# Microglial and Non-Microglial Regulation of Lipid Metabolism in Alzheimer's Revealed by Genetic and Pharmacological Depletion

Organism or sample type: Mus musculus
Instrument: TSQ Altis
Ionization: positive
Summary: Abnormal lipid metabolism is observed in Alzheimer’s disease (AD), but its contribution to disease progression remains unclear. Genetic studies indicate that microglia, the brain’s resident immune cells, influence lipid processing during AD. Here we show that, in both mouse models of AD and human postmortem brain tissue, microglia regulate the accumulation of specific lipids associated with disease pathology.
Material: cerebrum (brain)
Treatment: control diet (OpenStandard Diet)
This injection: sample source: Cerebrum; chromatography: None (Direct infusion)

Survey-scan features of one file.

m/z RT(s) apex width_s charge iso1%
807.9 4 5.8e4 6 - -
759.7 4 2.1e4 4 - -
801.2 5 4.3e4 7 - -
688.9 6 4.3e4 4 - -
714.7 6 3.1e4 6 - -
664.7 6 3.1e4 4 - -
623.7 7 4.6e4 4 - -
583.6 7 2.9e4 4 - -
658.0 7 7.6e4 6 - -
746.1 7 3.7e4 6 - -
572.4 9 4.4e4 4 - -
691.2 9 3.9e4 4 - -
772.4 9 3.7e4 6 - -
713.5 10 3.1e4 6 - -
